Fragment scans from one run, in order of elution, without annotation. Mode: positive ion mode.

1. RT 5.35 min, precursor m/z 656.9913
102.0818	123
117.1072	35
124.0967	91
131.0880	55
133.1038	999
134.1073	52
144.0957	453
146.1133	71
155.1188	135
166.1115	277
175.1197	77
177.1353	721
178.1385	45
188.1271	147
199.1507	57
210.1429	59
221.1664	218
243.1519	36
265.1982	50
309.2306	38
655.4359	32

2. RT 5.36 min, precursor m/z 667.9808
102.0816	205
111.0874	32
113.0759	31
124.0974	182
131.0874	59
133.1040	999
134.1073	60
144.0958	147
146.1129	158
155.1191	222
166.1112	111
168.1288	40
175.1191	59
177.1351	584
178.1380	36
188.1266	56
199.1509	63
221.1667	112
265.1972	44

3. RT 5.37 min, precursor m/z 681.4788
102.0806	77
117.1055	35
124.0965	54
131.0865	48
133.1027	999
134.1059	72
144.0945	567
146.1114	40
155.1174	67
166.1097	345
175.1178	52
177.1336	578
178.1366	61
188.1254	155
210.1415	56
221.1647	200
222.1684	32
265.1958	61
287.1801	32
309.2260	36
331.2104	35
479.3039	33

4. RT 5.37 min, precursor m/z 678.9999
102.0809	104
117.1060	47
124.0957	89
131.0866	62
133.1025	999
134.1059	61
144.0944	520
146.1111	76
155.1178	120
166.1097	276
175.1172	70
177.1335	718
178.1369	56
188.1255	141
199.1479	50
210.1407	60
221.1645	226
265.1956	70
309.2260	58
331.2115	31
463.3035	31
657.4456	36

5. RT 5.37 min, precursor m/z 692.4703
133.1019	74
134.1049	5
144.0944	38
166.1097	33
175.1168	5
177.1330	48
178.1367	5
188.1253	18
210.1405	9
221.1636	13
232.1561	7
265.1948	6
689.4620	102
689.9628	83
690.4641	61
690.9661	16
692.4719	999

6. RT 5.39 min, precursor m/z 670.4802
102.0799	330
111.0853	39
117.1037	41
124.0948	279
131.0850	59
133.1011	999
134.1042	77
146.1096	154
155.1161	199
159.1196	33
168.1251	34
175.1146	56
177.1315	414
178.1349	41
199.1456	45
221.1617	62

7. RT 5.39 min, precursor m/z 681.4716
102.0793	68
117.1049	39
122.0776	36
124.0944	78
131.0847	49
133.1009	999
134.1042	59
144.0928	489
146.1099	41
155.1159	98
166.1080	305
175.1149	53
177.1315	639
178.1345	57
188.1230	170
199.1162	37
199.1459	42
210.1375	72
221.1618	219
232.1554	34
243.1454	32
265.1924	55
287.1772	38
309.2235	33
331.2058	36
567.3589	32
613.4053	35
657.4330	35

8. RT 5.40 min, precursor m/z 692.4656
89.0724	7
102.0794	41
117.1040	8
124.0949	41
131.0842	11
133.1008	216
134.1045	14
144.0929	51
146.1090	37
155.1160	47
166.1081	33
168.1241	8
175.1150	14
177.1312	155
178.1342	11
188.1230	19
199.1460	11
210.1376	9
219.1469	8
221.1620	31
265.1915	10
689.4537	82
689.9547	66
690.4571	49
690.9561	11
692.4637	999

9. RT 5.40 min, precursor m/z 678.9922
102.0796	121
113.0715	40
124.0945	98
131.0855	63
133.1009	999
134.1045	70
144.0926	510
146.1092	57
155.1154	92
166.1081	293
175.1147	82
177.1314	788
178.1347	64
188.1227	165
199.1462	41
210.1379	75
221.1621	207
232.1547	35
265.1922	70
287.1779	41
309.2253	47
331.2069	32
419.2682	31
611.3922	37

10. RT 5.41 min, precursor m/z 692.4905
102.0791	297
111.0852	39
117.1036	51
124.0939	232
131.0837	55
133.1005	999
134.1033	62
146.1090	164
155.1150	215
168.1235	42
175.1143	68
177.1307	490
178.1326	44
199.1452	61
221.1607	84
689.4500	41
689.9503	33

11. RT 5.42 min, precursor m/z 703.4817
102.0790	86
117.1037	44
122.0765	47
124.0939	75
131.0843	70
133.1003	999
134.1028	83
144.0919	653
146.1090	49
155.1150	97
166.1069	484
175.1140	74
177.1302	786
178.1336	66
188.1218	222
199.1443	43
210.1372	92
221.1606	236
232.1524	49
265.1911	72
287.1751	49
309.2209	41
331.2054	58
375.2371	36
391.2296	37
419.2638	37
567.3555	36
701.4628	38

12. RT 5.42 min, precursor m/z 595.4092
166.1037	51
344.2078	52
345.2169	609
346.2192	118
470.3142	999
471.3163	253
472.3183	45
595.4111	589

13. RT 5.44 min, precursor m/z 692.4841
102.0782	326
113.0705	42
117.1020	45
124.0931	285
131.0829	62
133.0990	999
134.1021	61
146.1076	173
155.1136	221
168.1223	46
175.1131	56
177.1291	513
178.1315	40
199.1431	68
221.1584	103
689.4424	40

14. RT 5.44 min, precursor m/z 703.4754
102.0783	71
117.1023	41
122.0759	37
124.0919	75
131.0823	62
133.0987	999
134.1019	73
144.0905	541
146.1072	50
155.1136	78
166.1051	364
175.1118	57
177.1285	787
178.1316	70
188.1201	210
199.1122	34
199.1421	37
210.1351	82
221.1581	216
232.1508	37
265.1895	74
283.2004	36
287.1740	36
331.2031	41
481.3033	35
613.3914	39
657.4246	40
701.4544	36

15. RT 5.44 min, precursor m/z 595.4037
166.1015	64
344.2036	61
345.2131	670
346.2154	119
470.3089	999
471.3116	279
472.3135	41
595.4048	605

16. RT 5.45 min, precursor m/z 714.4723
102.0782	232
117.1023	37
124.0929	261
131.0830	51
133.0991	999
134.1019	58
146.1076	148
155.1136	244
168.1226	53
175.1120	71
177.1289	601
178.1323	42
199.1429	81
221.1585	97
265.1877	36
711.4578	71
711.9586	45
712.4612	41
714.4664	401

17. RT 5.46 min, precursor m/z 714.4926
102.0775	278
117.1012	50
124.0916	233
131.0818	52
133.0980	999
134.1003	57
146.1062	168
155.1122	208
168.1211	49
175.1105	72
177.1268	467
178.1302	38
199.1416	64
221.1564	86
711.4515	32

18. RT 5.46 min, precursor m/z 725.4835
102.0766	65
117.1010	41
124.0914	77
131.0817	68
133.0977	999
134.1007	87
144.0891	617
146.1062	52
155.1122	78
166.1039	425
175.1108	58
177.1267	768
178.1291	83
188.1182	206
199.1410	50
210.1334	128
221.1565	236
222.1608	36
232.1476	57
265.1858	65
287.1690	34
309.2168	49
331.1991	39
375.2293	35
525.3284	34
569.3607	36
657.4187	33
701.4485	36

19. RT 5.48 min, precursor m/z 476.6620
102.0771	602
111.0822	53
115.0853	31
117.1006	32
124.0914	329
131.0814	35
133.0977	999
134.1006	55
146.1062	128
155.1123	123
177.1267	372
221.1569	44

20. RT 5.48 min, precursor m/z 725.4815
102.0766	98
117.1008	50
122.0739	33
124.0914	91
131.0811	63
133.0973	999
134.1005	84
144.0889	715
146.1048	44
155.1109	101
166.1035	445
175.1102	57
177.1267	692
178.1301	76
188.1178	231
199.1094	33
199.1397	46
210.1326	123
221.1556	255
222.1579	41
232.1472	57
243.1391	39
265.1852	49
309.2159	41
331.1994	35
419.2565	40
611.3705	33
655.4032	35

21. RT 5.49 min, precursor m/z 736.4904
102.0767	255
117.1012	43
124.0910	302
131.0813	52
133.0972	999
134.1000	65
144.0882	30
146.1057	213
155.1118	240
166.1035	32
168.1200	50
175.1106	84
177.1267	643
178.1295	51
199.1404	102
219.1411	36
221.1560	133
265.1847	32
733.4654	77
733.9651	56
734.4642	32

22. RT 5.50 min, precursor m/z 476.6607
89.0681	37
102.0769	587
111.0827	64
113.0690	32
124.0910	282
131.0809	45
133.0972	999
134.0995	51
146.1051	183
155.1112	100
175.1086	35
177.1267	396
178.1305	39
221.1540	38

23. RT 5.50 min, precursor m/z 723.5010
102.0759	88
117.1014	57
124.0907	97
131.0795	57
133.0972	999
134.0991	70
144.0886	478
146.1057	60
155.1119	127
157.0958	30
166.1032	332
175.1108	80
177.1263	801
178.1307	79
188.1185	185
199.1388	45
210.1324	61
221.1561	259
232.1482	34
243.1726	38
265.1867	60
283.1979	31
287.1682	51
309.2134	54
331.1996	52
375.2269	39
479.2815	46
701.4446	37

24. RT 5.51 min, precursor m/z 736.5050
102.0772	273
117.1012	41
124.0914	244
131.0811	63
133.0977	999
134.1009	57
146.1056	166
155.1118	217
168.1199	46
175.1107	70
177.1264	506
178.1291	48
199.1411	68
221.1557	103
733.4659	35
733.9675	31

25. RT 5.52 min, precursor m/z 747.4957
102.0763	60
117.1011	39
124.0914	54
131.0811	65
133.0972	999
134.1005	78
144.0887	508
146.1056	41
155.1118	69
166.1032	379
175.1104	61
177.1265	619
178.1292	51
188.1180	232
199.1095	32
199.1411	52
210.1322	89
221.1555	190
232.1473	56
265.1840	61
309.2141	38
331.1980	33
419.2570	35
745.4760	33

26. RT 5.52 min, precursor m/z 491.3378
102.0768	550
111.0819	57
117.1012	34
124.0911	329
131.0805	44
133.0971	999
134.1005	63
146.1056	156
155.1110	107
175.1107	38
177.1261	365
178.1292	32
221.1552	37

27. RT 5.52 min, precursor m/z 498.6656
102.0769	350
111.0829	34
117.1003	38
124.0910	323
131.0798	53
133.0972	999
134.1009	70
144.0881	224
146.1060	210
155.1117	121
166.1016	105
168.1200	38
175.1098	32
177.1262	551
178.1289	56
188.1171	41
190.1353	32
199.1096	39
221.1560	121
261.1523	31
287.1698	41
305.1798	55
349.2107	114
375.2288	42
393.2405	123
435.2534	32
437.2692	125
481.2986	99

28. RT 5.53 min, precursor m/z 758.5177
102.0768	236
111.0825	31
117.1010	47
124.0910	234
131.0810	50
133.0975	999
134.1006	62
144.0884	34
146.1057	158
155.1116	229
168.1211	65
175.1106	84
177.1267	590
178.1295	60
199.1410	72
219.1392	30
221.1556	130
265.1855	31
755.4791	66
755.9802	52
756.4820	43

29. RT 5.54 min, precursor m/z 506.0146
102.0770	454
111.0827	52
124.0913	291
131.0807	40
133.0975	999
134.1006	52
146.1056	157
155.1117	127
168.1203	32
175.1100	36
177.1267	389
178.1302	35
221.1551	57

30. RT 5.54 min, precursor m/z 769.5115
102.0770	56
117.1011	43
122.0745	39
124.0908	73
131.0807	58
133.0972	999
134.1004	78
144.0889	582
146.1053	49
155.1107	82
166.1034	467
175.1099	71
177.1267	739
178.1294	68
188.1179	277
199.1410	47
210.1331	135
221.1554	250
222.1594	35
232.1478	71
265.1850	55
287.1686	32
309.2155	49
331.1996	48
375.2265	32
613.3870	30
701.4467	31
745.4745	34

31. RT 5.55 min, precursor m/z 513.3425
102.0769	410
111.0822	42
117.1012	35
124.0914	281
131.0813	53
133.0974	999
134.1004	82
144.0887	266
146.1058	200
155.1110	117
166.1030	114
168.1206	70
175.1100	53
177.1266	675
178.1300	62
188.1180	44
199.1092	35
221.1558	129
305.1811	61
331.1987	34
349.2118	106
375.2286	34
393.2395	115
437.2694	130
479.2838	33
481.2988	105
511.3174	42
511.6527	46

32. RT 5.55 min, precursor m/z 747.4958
102.0766	68
117.0993	50
124.0904	52
131.0802	89
133.0968	999
134.1009	107
144.0889	592
146.1055	58
155.1126	91
166.1031	515
175.1104	103
177.1261	620
178.1292	77
188.1173	196
199.1092	41
199.1387	69
210.1330	114
221.1553	221
222.1616	40
232.1481	65
243.1386	47
265.1859	72
283.1969	55
287.1674	39
309.2152	47
551.3390	43
657.4177	49
745.4745	41

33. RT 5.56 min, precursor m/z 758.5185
102.0769	275
117.1009	60
124.0912	251
131.0810	60
133.0972	999
134.1002	58
146.1055	157
155.1112	187
168.1201	50
175.1101	69
177.1266	519
178.1294	48
199.1405	71
221.1555	113
265.1844	31
755.4802	55
755.9759	35

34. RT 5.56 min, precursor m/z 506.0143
102.0768	533
111.0824	64
113.0690	30
117.1013	34
124.0913	317
131.0797	42
133.0972	999
134.1005	52
146.1055	147
155.1110	122
175.1099	34
177.1262	371
221.1551	31

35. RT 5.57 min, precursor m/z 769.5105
102.0763	59
117.1011	60
122.0744	36
124.0904	80
131.0811	64
133.0972	999
134.1000	90
144.0885	591
146.1050	42
155.1111	95
166.1029	526
175.1092	94
177.1263	691
178.1291	57
188.1173	252
199.1080	39
199.1396	70
210.1320	133
221.1553	239
222.1585	35
232.1467	58
243.1422	38
254.1612	45
265.1858	64
309.2132	44
331.1973	51
613.3828	42
745.4743	43

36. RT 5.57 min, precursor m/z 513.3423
102.0765	385
115.0848	33
117.1016	42
124.0908	314
131.0807	72
133.0971	999
134.1002	64
135.1104	41
144.0884	226
146.1058	183
155.1112	79
166.1021	75
168.1196	50
175.1087	41
177.1257	567
178.1294	34
190.1350	34
199.1086	30
221.1551	107
265.1832	36
305.1801	45
331.1957	41
349.2096	69
393.2411	102
435.2522	31
437.2699	101
438.2726	33
481.2984	88

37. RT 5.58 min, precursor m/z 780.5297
102.0763	258
117.1001	70
124.0904	238
131.0801	60
133.0968	999
134.0999	66
146.1047	186
155.1112	203
159.1129	32
168.1191	60
175.1097	87
177.1258	546
178.1289	52
199.1393	66
221.1545	109
265.1830	41
777.4928	42
777.9911	39
778.4963	32

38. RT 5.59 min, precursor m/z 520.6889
102.0766	480
111.0815	45
117.1004	31
124.0907	264
131.0798	40
133.0969	999
134.0995	50
146.1053	148
155.1108	124
175.1094	40
177.1259	403
178.1290	30
221.1545	34

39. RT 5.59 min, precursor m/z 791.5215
102.0763	55
117.1000	53
122.0735	41
124.0899	50
131.0814	62
133.0964	999
134.1001	65
144.0880	549
146.1044	63
155.1103	67
166.1026	433
175.1094	89
177.1257	664
178.1280	57
188.1173	256
199.1388	53
210.1310	147
221.1544	220
232.1467	72
254.1613	32
265.1833	72
309.2125	44
701.4433	32
745.4705	41
789.4997	38

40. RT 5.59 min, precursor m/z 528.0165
102.0761	314
117.0999	31
124.0904	295
131.0802	54
133.0966	999
134.0996	70
144.0881	298
146.1046	210
155.1104	92
166.1019	139
168.1192	74
175.1099	54
177.1254	580
178.1287	49
188.1169	45
190.1340	45
199.1092	43
221.1545	125
287.1666	37
305.1786	42
331.1969	35
349.2090	84
393.2377	115
437.2666	115
481.2968	116
525.3267	84
525.9904	36
526.3261	41

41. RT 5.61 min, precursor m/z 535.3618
102.0761	483
111.0812	54
117.0997	37
124.0899	315
131.0785	41
133.0961	999
134.0994	50
146.1045	194
155.1101	135
175.1082	40
177.1249	361
178.1274	39
221.1536	59

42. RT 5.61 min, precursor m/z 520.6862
102.0761	513
111.0816	52
117.0999	46
124.0902	327
131.0797	49
133.0959	999
134.0995	66
146.1046	186
155.1094	145
168.1187	39
175.1093	39
177.1244	417
178.1281	41
221.1534	50

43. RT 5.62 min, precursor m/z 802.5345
102.0757	213
113.0683	32
117.0999	51
124.0900	204
131.0799	80
133.0960	999
134.0992	54
144.0869	41
146.1044	180
155.1103	237
159.1126	34
166.1016	32
168.1188	60
175.1089	87
177.1250	622
178.1277	55
199.1390	97
219.1373	31
221.1537	152
265.1818	44
799.5013	63
800.0026	54
800.5047	38

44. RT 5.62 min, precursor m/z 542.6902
102.0755	330
124.0898	270
131.0796	46
133.0961	999
134.0989	78
144.0873	272
146.1040	195
155.1095	107
166.1016	143
168.1187	61
175.1087	41
177.1249	595
178.1279	50
188.1161	43
190.1325	47
221.1537	150
265.1833	34
305.1769	41
331.1948	31
349.2063	75
391.2208	31
393.2361	95
437.2653	102
481.2946	100
525.3238	80
540.6647	36
540.9960	47

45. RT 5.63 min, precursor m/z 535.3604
102.0756	500
111.0810	47
117.0996	35
124.0895	276
131.0791	43
133.0955	999
134.0981	48
146.1040	182
155.1096	135
175.1074	43
177.1238	385
178.1265	32
221.1529	52

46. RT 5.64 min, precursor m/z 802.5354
102.0751	204
111.0794	33
113.0677	36
117.0993	60
124.0893	247
131.0787	57
133.0952	999
134.0987	72
144.0877	44
146.1030	159
155.1094	268
159.1123	48
166.0994	41
168.1183	76
175.1074	94
177.1237	645
178.1274	44
199.1378	86
219.1373	39
221.1523	145
243.1660	31
265.1814	42
799.4956	51
799.9974	46
800.5020	33

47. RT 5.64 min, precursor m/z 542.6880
102.0750	300
111.0809	35
124.0888	272
131.0790	35
133.0952	999
134.0979	86
144.0866	252
146.1032	201
155.1090	94
166.1010	120
168.1185	63
175.1065	46
177.1238	577
178.1270	50
188.1157	47
190.1320	42
199.1062	42
221.1519	128
265.1809	34
305.1755	42
331.1943	32
349.2045	82
391.2168	33
393.2338	90
437.2642	102
481.2935	70
525.3202	95
540.9941	33

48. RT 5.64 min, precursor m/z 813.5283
102.0747	75
113.0670	40
117.0991	56
124.0896	106
131.0796	71
133.0951	999
134.0983	66
144.0870	603
146.1045	44
155.1085	95
157.0950	50
166.1007	485
175.1070	79
177.1238	768
178.1267	99
188.1156	310
199.1376	86
210.1300	181
221.1520	261
232.1440	104
243.1372	36
254.1579	68
265.1812	70
287.1647	37
309.2110	64
331.1944	39
745.4698	36
789.4926	46

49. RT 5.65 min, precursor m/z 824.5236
102.0755	213
113.0677	36
115.0830	33
117.0985	53
124.0896	211
131.0792	62
133.0954	999
134.0981	53
144.0859	65
146.1031	181
155.1090	231
159.1115	37
166.1001	55
168.1180	53
175.1081	92
177.1237	648
178.1274	51
188.1143	36
190.1326	50
199.1381	108
219.1368	39
221.1525	181
265.1815	47
821.5118	88
822.0145	104
822.5178	56
824.5212	540

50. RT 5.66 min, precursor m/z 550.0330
102.0748	491
111.0803	52
117.0985	30
124.0886	299
131.0783	36
133.0947	999
134.0974	67
146.1029	144
155.1086	124
175.1066	35
177.1228	342
178.1262	39
221.1503	42

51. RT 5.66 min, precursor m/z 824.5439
102.0744	194
117.0984	60
124.0879	186
131.0787	56
133.0942	999
134.0982	47
144.0858	45
146.1020	164
155.1082	189
159.1105	32
168.1165	56
175.1063	81
177.1227	549
178.1254	45
190.1296	34
199.1364	86
219.1345	30
221.1516	136
265.1801	50
821.5076	61
822.0092	44
822.5102	32

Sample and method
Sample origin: Homo sapiens
Instrument: maXis
Study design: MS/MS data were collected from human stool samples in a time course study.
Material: stool
Method: maXis instrument, MS/MS
Project: Human Stool Study from Human Stool
